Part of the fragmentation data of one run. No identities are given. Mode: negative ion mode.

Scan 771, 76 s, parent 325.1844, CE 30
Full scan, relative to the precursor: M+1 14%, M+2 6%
[325.1845; 100 | 184.0192; 2 | 214.0487; 1 | 183.0131; 1 | 214.0233; 1]

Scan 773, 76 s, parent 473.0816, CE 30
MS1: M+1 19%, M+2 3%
[112.9844; 100 | 68.9944; 39]

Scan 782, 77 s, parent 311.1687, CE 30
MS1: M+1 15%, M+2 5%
[311.1690; 100 | 184.0195; 2 | 183.0114; 2]

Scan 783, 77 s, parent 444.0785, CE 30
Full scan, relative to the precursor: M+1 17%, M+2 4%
[61.9870; 100]

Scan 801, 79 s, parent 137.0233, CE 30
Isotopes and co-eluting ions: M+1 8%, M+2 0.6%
[93.0333; 100 | 137.0234; 27]

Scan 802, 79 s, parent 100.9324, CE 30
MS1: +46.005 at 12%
[100.9324; 100 | 73.0282; 9 | 59.0126; 3 | 72.9918; 2 | 57.0332; 2]

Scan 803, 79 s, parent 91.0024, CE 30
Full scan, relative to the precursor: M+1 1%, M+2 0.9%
[63.5899; 100]

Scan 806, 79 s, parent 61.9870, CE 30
[61.9870; 100]

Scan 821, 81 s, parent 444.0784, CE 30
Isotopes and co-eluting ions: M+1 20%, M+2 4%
[61.9870; 100]

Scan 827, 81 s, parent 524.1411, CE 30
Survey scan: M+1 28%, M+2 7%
[115.0389; 100 | 142.0499; 17]

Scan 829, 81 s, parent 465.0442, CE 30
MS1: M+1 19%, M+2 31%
[82.9528; 100]

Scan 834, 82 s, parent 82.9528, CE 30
[82.9529; 100 | 66.9579; 7]

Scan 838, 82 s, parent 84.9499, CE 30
[84.9499; 100 | 68.9549; 7]

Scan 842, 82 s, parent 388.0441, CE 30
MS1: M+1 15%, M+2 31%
[82.9529; 100]

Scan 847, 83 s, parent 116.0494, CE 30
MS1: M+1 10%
[116.0494; 100 | 68.9921; 1]

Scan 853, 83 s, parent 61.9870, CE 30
[61.9870; 100]

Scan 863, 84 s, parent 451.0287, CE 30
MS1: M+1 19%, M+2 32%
[82.9529; 100]

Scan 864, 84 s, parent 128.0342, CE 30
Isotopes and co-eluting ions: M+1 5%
[128.0343; 100 | 114.8527; 2]

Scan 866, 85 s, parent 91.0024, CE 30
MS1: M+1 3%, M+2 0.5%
[80.1394; 100 | 70.1691; 94 | 61.5397; 87]

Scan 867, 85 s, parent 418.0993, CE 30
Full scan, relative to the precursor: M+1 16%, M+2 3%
[61.9870; 100]

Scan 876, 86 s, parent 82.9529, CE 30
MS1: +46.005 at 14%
[82.9529; 100 | 66.9579; 7]

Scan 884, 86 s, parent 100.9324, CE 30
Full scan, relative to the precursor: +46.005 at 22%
[100.9324; 100 | 73.0283; 10 | 59.0125; 3 | 53.0633; 2]

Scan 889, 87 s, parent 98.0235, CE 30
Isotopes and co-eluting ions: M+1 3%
[98.0236; 100 | 50.3764; 9]

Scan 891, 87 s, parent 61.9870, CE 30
[61.9870; 100]

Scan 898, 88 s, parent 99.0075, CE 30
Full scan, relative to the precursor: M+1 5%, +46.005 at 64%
[71.0126; 100 | 99.0074; 31]

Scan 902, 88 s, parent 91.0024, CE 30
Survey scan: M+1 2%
[87.9406; 100 | 58.5662; 92]

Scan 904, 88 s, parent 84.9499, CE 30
[84.9499; 100 | 68.9550; 7]

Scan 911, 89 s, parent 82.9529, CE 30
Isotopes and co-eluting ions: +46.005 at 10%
[82.9529; 100 | 66.9579; 7]

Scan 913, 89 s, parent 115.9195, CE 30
[115.9193; 100 | 72.0164; 15 | 65.9157; 14]

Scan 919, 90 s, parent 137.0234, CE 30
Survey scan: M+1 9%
[93.0333; 100 | 137.0235; 24]

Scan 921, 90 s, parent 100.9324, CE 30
[100.9324; 100 | 73.0281; 5 | 59.0124; 4]

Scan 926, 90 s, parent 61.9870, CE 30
[61.9870; 100]

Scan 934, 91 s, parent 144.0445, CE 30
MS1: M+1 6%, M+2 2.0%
[144.0444; 100]

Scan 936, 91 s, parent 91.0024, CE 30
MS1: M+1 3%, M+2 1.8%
[81.8077; 100]

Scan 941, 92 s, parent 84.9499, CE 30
[84.9499; 100 | 68.9549; 7]

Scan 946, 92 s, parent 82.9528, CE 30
[82.9528; 100 | 66.9579; 7]

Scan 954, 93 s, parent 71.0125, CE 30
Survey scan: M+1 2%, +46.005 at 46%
[71.0125; 100 | 53.0020; 9 | 51.9763; 2]

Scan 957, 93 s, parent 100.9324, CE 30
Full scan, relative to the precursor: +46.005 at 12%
[100.9324; 100 | 57.0333; 8 | 73.0281; 6]

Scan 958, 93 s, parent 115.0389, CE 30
[71.0125; 100]

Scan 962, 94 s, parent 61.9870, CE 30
[61.9870; 100]

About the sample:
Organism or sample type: Arabidopsis thaliana
Mass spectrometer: Thermo Q Exactive HF hybrid Orbitrap
Method: HILIC amide, negative mode
Material: plant tissue
Title: Arabidopsis Nit1 knockout metabolomics
Repository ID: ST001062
